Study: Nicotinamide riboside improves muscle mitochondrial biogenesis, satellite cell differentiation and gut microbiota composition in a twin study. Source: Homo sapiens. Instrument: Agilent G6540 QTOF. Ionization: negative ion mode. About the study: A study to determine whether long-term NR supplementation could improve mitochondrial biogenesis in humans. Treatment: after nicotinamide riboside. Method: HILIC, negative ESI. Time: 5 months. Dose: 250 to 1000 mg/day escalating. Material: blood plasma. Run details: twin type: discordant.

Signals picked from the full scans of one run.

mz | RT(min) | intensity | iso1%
630.995 | 3.61 | 9.9e2 | -
542.997 | 3.61 | 9.4e2 | -
646.999 | 3.61 | 9.4e2 | -
677.008 | 3.61 | 9.3e2 | -
520.991 | 3.61 | 8.5e2 | -
819.004 | 3.61 | 8.3e2 | -
652.994 | 3.61 | 8.2e2 | -
624.995 | 3.62 | 1.2e3 | -
534.998 | 3.62 | 1.1e3 | -
574.995 | 3.62 | 1.0e3 | -
742.995 | 3.62 | 9.5e2 | -
672.999 | 3.62 | 9.0e2 | -
713.008 | 3.62 | 8.2e2 | -
390.998 | 3.63 | 1.3e3 | -
344.986 | 3.63 | 1.2e3 | -
426.991 | 3.63 | 1.2e3 | -
582.998 | 3.63 | 1.1e3 | -
514.999 | 3.63 | 1.1e3 | -
366.998 | 3.63 | 1.0e3 | -
639.002 | 3.63 | 9.3e2 | -
664.997 | 3.63 | 9.2e2 | -
348.996 | 3.63 | 8.8e2 | -
727.002 | 3.63 | 8.5e2 | -
787.006 | 3.63 | 8.5e2 | -
418.995 | 3.64 | 1.2e3 | -
618.992 | 3.64 | 1.2e3 | -
516.996 | 3.64 | 1.2e3 | -
544.994 | 3.64 | 1.2e3 | -
480.991 | 3.64 | 1.1e3 | -
488.989 | 3.64 | 1.1e3 | -
364.994 | 3.64 | 1.1e3 | -
240.991 | 3.64 | 1.1e3 | -
414.998 | 3.64 | 1.0e3 | -
558.994 | 3.64 | 9.7e2 | -
274.991 | 3.64 | 8.9e2 | -
616.995 | 3.64 | 8.4e2 | -
432.993 | 3.65 | 1.2e3 | -
452.996 | 3.65 | 1.2e3 | -
506.998 | 3.65 | 1.1e3 | -
394.986 | 3.65 | 1.0e3 | -
324.990 | 3.65 | 9.6e2 | -
292.991 | 3.65 | 8.7e2 | -
610.998 | 3.66 | 1.1e3 | -
731.001 | 3.66 | 1.0e3 | -
600.988 | 3.66 | 9.5e2 | -
250.991 | 3.66 | 9.1e2 | -
438.996 | 3.67 | 1.3e3 | -
570.997 | 3.67 | 1.0e3 | -
266.991 | 3.67 | 9.0e2 | -
500.997 | 3.68 | 1.2e3 | -
461.000 | 3.68 | 1.1e3 | -
332.995 | 3.68 | 1.0e3 | -
879.007 | 3.68 | 8.2e2 | -
386.992 | 3.69 | 1.2e3 | -
596.995 | 3.69 | 1.1e3 | -
448.989 | 3.69 | 1.1e3 | -
322.991 | 3.69 | 1.1e3 | -
226.996 | 3.69 | 1.0e3 | -
602.999 | 3.69 | 9.5e2 | -
400.992 | 3.70 | 1.2e3 | -
631.002 | 3.70 | 1.2e3 | -
434.997 | 3.70 | 1.2e3 | -
648.999 | 3.70 | 1.1e3 | -
524.999 | 3.70 | 1.0e3 | -
535.002 | 3.70 | 1.0e3 | -
399.000 | 3.70 | 9.6e2 | -
688.999 | 3.70 | 9.5e2 | -
793.006 | 3.70 | 8.8e2 | -
598.997 | 3.71 | 1.1e3 | -
494.989 | 3.71 | 1.0e3 | -
565.003 | 3.71 | 9.5e2 | -
460.987 | 3.71 | 8.7e2 | -
417.001 | 3.71 | 8.3e2 | -
594.997 | 3.72 | 1.2e3 | -
494.995 | 3.72 | 9.8e2 | -
352.995 | 3.73 | 1.0e3 | -
526.995 | 3.73 | 1.0e3 | -
681.001 | 3.73 | 9.6e2 | -
320.996 | 3.73 | 8.5e2 | -
728.999 | 3.73 | 8.2e2 | -
348.993 | 3.74 | 1.1e3 | -
464.998 | 3.74 | 1.0e3 | -
404.997 | 3.74 | 8.7e2 | -
522.996 | 3.75 | 1.2e3 | -
342.989 | 3.75 | 1.2e3 | -
446.998 | 3.75 | 1.1e3 | -
670.999 | 3.75 | 8.9e2 | -
428.998 | 3.75 | 8.5e2 | -
561.003 | 3.76 | 1.0e3 | -
286.991 | 3.76 | 9.8e2 | -
609.002 | 3.76 | 8.8e2 | -
843.009 | 3.76 | 8.3e2 | -
486.994 | 3.77 | 1.1e3 | -
476.999 | 3.77 | 9.8e2 | -
503.000 | 3.77 | 9.4e2 | -
712.996 | 3.77 | 9.2e2 | -
368.996 | 3.77 | 9.2e2 | -
236.980 | 3.77 | 9.1e2 | -
695.009 | 3.77 | 8.8e2 | -
290.990 | 3.77 | 8.7e2 | -
312.991 | 3.77 | 8.6e2 | -
839.011 | 3.77 | 8.5e2 | -
769.004 | 3.77 | 8.4e2 | -
811.006 | 3.78 | 1.2e3 | -
488.996 | 3.78 | 1.1e3 | -
619.004 | 3.78 | 1.0e3 | -
624.996 | 3.78 | 8.3e2 | -
354.985 | 3.78 | 8.3e2 | -
462.996 | 3.79 | 9.7e2 | -
378.996 | 3.79 | 9.0e2 | -
532.993 | 3.79 | 9.0e2 | -
706.999 | 3.79 | 9.0e2 | -
943.008 | 3.79 | 8.2e2 | -
845.005 | 3.79 | 8.2e2 | -
537.000 | 3.80 | 1.1e3 | -
632.993 | 3.80 | 1.1e3 | -
621.001 | 3.80 | 9.9e2 | -
755.001 | 3.80 | 9.2e2 | -
731.010 | 3.80 | 9.0e2 | -
524.993 | 3.80 | 8.9e2 | -
350.997 | 3.81 | 1.1e3 | -
679.002 | 3.81 | 1.0e3 | -
426.994 | 3.81 | 9.6e2 | -
558.996 | 3.81 | 9.0e2 | -
698.997 | 3.81 | 8.9e2 | -
570.994 | 3.81 | 8.8e2 | -
256.988 | 3.82 | 1.2e3 | -
635.001 | 3.82 | 1.1e3 | -
483.002 | 3.82 | 1.1e3 | -
675.005 | 3.82 | 1.0e3 | -
538.991 | 3.82 | 9.5e2 | -
677.003 | 3.82 | 9.5e2 | -
292.987 | 3.82 | 9.1e2 | -
380.996 | 3.82 | 9.0e2 | -
414.997 | 3.83 | 1.2e3 | -
508.992 | 3.83 | 1.2e3 | -
531.001 | 3.83 | 1.0e3 | -
487.002 | 3.83 | 9.6e2 | -
579.001 | 3.83 | 9.5e2 | -
368.988 | 3.83 | 9.3e2 | -
654.999 | 3.83 | 9.2e2 | -
296.997 | 3.83 | 8.7e2 | -
613.000 | 3.84 | 1.2e3 | -
436.997 | 3.84 | 1.2e3 | -
262.993 | 3.84 | 1.1e3 | -
366.993 | 3.84 | 1.1e3 | -
322.995 | 3.84 | 9.4e2 | -
693.006 | 3.84 | 9.2e2 | -
588.996 | 3.84 | 9.1e2 | -
713.003 | 3.84 | 8.5e2 | -
230.988 | 3.85 | 1.1e3 | -
476.990 | 3.85 | 1.0e3 | -
280.985 | 3.85 | 9.8e2 | -
304.990 | 3.85 | 9.1e2 | -
432.998 | 3.86 | 1.3e3 | -
382.996 | 3.86 | 1.1e3 | -
354.992 | 3.86 | 9.6e2 | -
538.996 | 3.86 | 9.0e2 | -
607.002 | 3.86 | 8.7e2 | -
428.994 | 3.86 | 8.4e2 | -
626.998 | 3.87 | 1.0e3 | -
474.995 | 3.87 | 1.0e3 | -
460.998 | 3.87 | 9.3e2 | -
733.003 | 3.87 | 9.0e2 | -
603.003 | 3.87 | 8.7e2 | -
448.998 | 3.88 | 1.0e3 | -
729.010 | 3.88 | 9.4e2 | -
530.993 | 3.88 | 9.4e2 | -
678.995 | 3.88 | 8.8e2 | -
483.001 | 3.89 | 1.2e3 | -
341.001 | 3.89 | 1.1e3 | -
384.992 | 3.89 | 1.1e3 | -
370.997 | 3.89 | 1.1e3 | -
637.000 | 3.89 | 1.0e3 | -
506.997 | 3.89 | 1.0e3 | -
404.998 | 3.89 | 1.0e3 | -
580.992 | 3.89 | 9.5e2 | -
797.004 | 3.89 | 8.4e2 | -
352.995 | 3.89 | 8.2e2 | -
612.989 | 3.89 | 8.2e2 | -
344.988 | 3.90 | 1.3e3 | -
446.993 | 3.90 | 1.0e3 | -
218.989 | 3.91 | 1.3e3 | -
552.996 | 3.91 | 1.2e3 | -
454.995 | 3.91 | 1.2e3 | -
544.992 | 3.91 | 1.0e3 | -
602.997 | 3.91 | 9.0e2 | -
394.987 | 3.92 | 1.2e3 | -
466.998 | 3.92 | 1.2e3 | -
584.997 | 3.92 | 1.2e3 | -
186.104 | 3.92 | 1.2e3 | -
346.991 | 3.92 | 1.0e3 | -
791.005 | 3.92 | 9.1e2 | -
254.989 | 3.92 | 8.8e2 | -
306.998 | 3.93 | 1.2e3 | -
296.993 | 3.93 | 1.1e3 | -
652.997 | 3.93 | 1.0e3 | -
492.996 | 3.93 | 9.1e2 | -
679.005 | 3.93 | 9.1e2 | -
272.994 | 3.93 | 8.9e2 | -
420.995 | 3.94 | 1.2e3 | -
727.005 | 3.94 | 1.1e3 | -
438.996 | 3.94 | 1.0e3 | -
581.001 | 3.94 | 9.8e2 | -
611.003 | 3.94 | 8.7e2 | -
360.993 | 3.94 | 8.4e2 | -
575.002 | 3.94 | 8.2e2 | -
368.994 | 3.95 | 1.3e3 | -
654.996 | 3.95 | 1.1e3 | -
455.002 | 3.95 | 1.0e3 | -
230.987 | 3.95 | 9.8e2 | -
424.993 | 3.95 | 9.6e2 | -
436.992 | 3.96 | 1.2e3 | -
680.996 | 3.96 | 1.0e3 | -
168.990 | 3.96 | 9.5e2 | -
715.002 | 3.96 | 9.2e2 | -
725.003 | 3.96 | 8.9e2 | -
676.993 | 3.96 | 8.2e2 | -
533.000 | 3.97 | 1.1e3 | -
643.006 | 3.97 | 9.3e2 | -
837.005 | 3.97 | 8.8e2 | -
625.000 | 3.97 | 8.7e2 | -
747.005 | 3.97 | 8.2e2 | -
666.994 | 3.98 | 1.1e3 | -
504.999 | 3.98 | 1.1e3 | -
547.000 | 3.98 | 1.0e3 | -
288.994 | 3.98 | 9.7e2 | -
274.995 | 3.98 | 9.7e2 | -
330.985 | 3.98 | 9.6e2 | -
180.990 | 3.98 | 9.3e2 | -
785.006 | 3.98 | 9.3e2 | -
807.002 | 3.98 | 9.2e2 | -
597.002 | 3.99 | 1.2e3 | -
731.000 | 3.99 | 1.2e3 | -
434.994 | 3.99 | 1.1e3 | -
548.997 | 3.99 | 1.1e3 | -
703.003 | 3.99 | 9.8e2 | -
334.987 | 3.99 | 9.0e2 | -
737.001 | 3.99 | 8.9e2 | -
895.004 | 3.99 | 8.5e2 | -
696.999 | 4.00 | 1.1e3 | -
620.995 | 4.00 | 1.0e3 | -
373.003 | 4.00 | 9.8e2 | -
392.989 | 4.00 | 9.7e2 | -
228.992 | 4.00 | 9.6e2 | -
428.999 | 4.00 | 9.6e2 | -
462.998 | 4.00 | 8.5e2 | -
558.996 | 4.01 | 1.1e3 | -
482.994 | 4.01 | 1.1e3 | -
306.994 | 4.01 | 1.0e3 | -
799.001 | 4.01 | 9.8e2 | -
524.996 | 4.01 | 9.5e2 | -
302.991 | 4.01 | 9.5e2 | -
480.996 | 4.02 | 1.1e3 | -
456.994 | 4.02 | 1.1e3 | -
782.999 | 4.02 | 9.3e2 | -
570.999 | 4.03 | 1.2e3 | -
348.995 | 4.03 | 1.0e3 | -
601.002 | 4.03 | 9.8e2 | -
588.996 | 4.03 | 9.6e2 | -
787.005 | 4.03 | 9.3e2 | -
421.000 | 4.03 | 9.2e2 | -
130.993 | 4.03 | 9.2e2 | -
497.005 | 4.03 | 8.9e2 | -
653.007 | 4.03 | 8.7e2 | -
609.011 | 4.03 | 8.4e2 | -
281.000 | 4.03 | 8.3e2 | -
560.999 | 4.04 | 1.1e3 | -
647.001 | 4.04 | 1.1e3 | -
779.004 | 4.04 | 1.0e3 | -
749.005 | 4.04 | 9.9e2 | -
300.992 | 4.04 | 9.8e2 | -
568.999 | 4.04 | 9.7e2 | -
474.994 | 4.04 | 9.7e2 | -
544.995 | 4.04 | 9.5e2 | -
398.998 | 4.04 | 9.4e2 | -
783.016 | 4.04 | 9.0e2 | -
959.006 | 4.04 | 8.9e2 | -
502.997 | 4.04 | 8.5e2 | -
292.991 | 4.04 | 8.4e2 | -
669.000 | 4.04 | 8.2e2 | -
436.999 | 4.05 | 1.1e3 | -
501.000 | 4.05 | 1.1e3 | -
332.997 | 4.05 | 1.1e3 | -
352.991 | 4.05 | 1.0e3 | -
354.994 | 4.05 | 9.8e2 | -
316.988 | 4.05 | 9.2e2 | -
454.993 | 4.05 | 8.2e2 | -
490.996 | 4.06 | 1.1e3 | -
442.995 | 4.06 | 1.1e3 | -
412.991 | 4.06 | 1.0e3 | -
372.998 | 4.06 | 1.0e3 | -
336.990 | 4.06 | 1.0e3 | -
542.997 | 4.06 | 9.4e2 | -
677.001 | 4.06 | 8.7e2 | -
320.999 | 4.06 | 8.5e2 | -
673.003 | 4.06 | 8.4e2 | -
644.999 | 4.07 | 1.3e3 | -
452.994 | 4.07 | 1.1e3 | -
366.994 | 4.07 | 9.3e2 | -
805.012 | 4.07 | 9.0e2 | -
506.992 | 4.07 | 9.0e2 | -
388.996 | 4.08 | 1.2e3 | -
694.989 | 4.08 | 9.8e2 | -
630.996 | 4.08 | 9.8e2 | -
757.009 | 4.08 | 9.4e2 | -
328.988 | 4.08 | 9.1e2 | -
572.997 | 4.09 | 1.3e3 | -
398.993 | 4.09 | 1.1e3 | -
608.992 | 4.09 | 1.0e3 | -
230.990 | 4.09 | 1.0e3 | -
556.996 | 4.09 | 9.9e2 | -
613.001 | 4.09 | 9.1e2 | -
809.006 | 4.09 | 8.7e2 | -
654.995 | 4.09 | 8.6e2 | -
711.000 | 4.09 | 8.6e2 | -
450.994 | 4.10 | 1.2e3 | -
530.999 | 4.10 | 1.2e3 | -
528.997 | 4.10 | 1.2e3 | -
614.999 | 4.10 | 1.1e3 | -
422.997 | 4.11 | 1.3e3 | -
342.990 | 4.11 | 1.1e3 | -
436.992 | 4.11 | 1.1e3 | -
520.999 | 4.11 | 1.1e3 | -
674.998 | 4.11 | 1.0e3 | -
256.989 | 4.11 | 9.2e2 | -
699.000 | 4.11 | 8.9e2 | -
580.999 | 4.11 | 8.7e2 | -
240.991 | 4.11 | 8.4e2 | -
522.999 | 4.12 | 1.3e3 | -
346.995 | 4.12 | 1.3e3 | -
458.992 | 4.12 | 1.1e3 | -
534.997 | 4.12 | 9.9e2 | -
672.998 | 4.12 | 9.2e2 | -
538.999 | 4.12 | 9.0e2 | -
616.992 | 4.12 | 8.5e2 | -
354.988 | 4.13 | 9.2e2 | -
574.990 | 4.13 | 9.1e2 | -
889.002 | 4.13 | 8.9e2 | -
513.001 | 4.13 | 8.6e2 | -
462.996 | 4.14 | 1.2e3 | -
430.995 | 4.14 | 1.1e3 | -
778.999 | 4.14 | 1.0e3 | -
619.000 | 4.14 | 9.8e2 | -
594.989 | 4.14 | 9.7e2 | -
590.999 | 4.14 | 9.6e2 | -
665.002 | 4.14 | 9.6e2 | -
761.001 | 4.14 | 9.6e2 | -
310.991 | 4.14 | 8.3e2 | -
599.003 | 4.16 | 1.1e3 | -
496.997 | 4.16 | 1.1e3 | -
531.008 | 4.16 | 1.1e3 | -
410.994 | 4.16 | 1.0e3 | -
560.992 | 4.16 | 1.0e3 | -
683.003 | 4.16 | 1.0e3 | -
478.993 | 4.16 | 1.0e3 | -
518.997 | 4.16 | 9.7e2 | -
587.004 | 4.16 | 9.5e2 | -
621.001 | 4.16 | 9.1e2 | -
707.002 | 4.16 | 8.8e2 | -
514.999 | 4.17 | 1.3e3 | -
259.001 | 4.17 | 1.2e3 | -
403.000 | 4.17 | 1.2e3 | -
384.998 | 4.17 | 1.1e3 | -
550.996 | 4.17 | 1.1e3 | -
516.998 | 4.17 | 1.1e3 | -
292.988 | 4.17 | 1.1e3 | -
611.004 | 4.17 | 1.1e3 | -
562.999 | 4.17 | 1.0e3 | -
592.998 | 4.17 | 1.0e3 | -
511.000 | 4.17 | 9.9e2 | -
578.994 | 4.17 | 9.4e2 | -
733.009 | 4.17 | 9.2e2 | -
817.005 | 4.17 | 9.0e2 | -
805.005 | 4.17 | 8.9e2 | -
769.001 | 4.17 | 8.5e2 | -
875.011 | 4.17 | 8.2e2 | -
432.993 | 4.18 | 1.2e3 | -
503.002 | 4.18 | 1.0e3 | -
743.005 | 4.18 | 9.8e2 | -
312.992 | 4.18 | 9.3e2 | -
639.002 | 4.18 | 9.0e2 | -
378.992 | 4.18 | 8.6e2 | -
390.998 | 4.19 | 1.3e3 | -
544.993 | 4.19 | 1.2e3 | -
494.991 | 4.19 | 1.2e3 | -
622.995 | 4.19 | 1.2e3 | -
306.998 | 4.19 | 1.1e3 | -
500.994 | 4.19 | 1.0e3 | -
616.997 | 4.19 | 9.9e2 | -
885.010 | 4.19 | 9.7e2 | -
632.998 | 4.19 | 9.0e2 | -
831.009 | 4.19 | 8.9e2 | -
692.997 | 4.19 | 8.7e2 | -
348.997 | 4.19 | 8.6e2 | -
670.993 | 4.19 | 8.6e2 | -
744.995 | 4.19 | 8.6e2 | -
705.004 | 4.19 | 8.5e2 | -
825.001 | 4.19 | 8.5e2 | -
493.001 | 4.19 | 8.3e2 | -
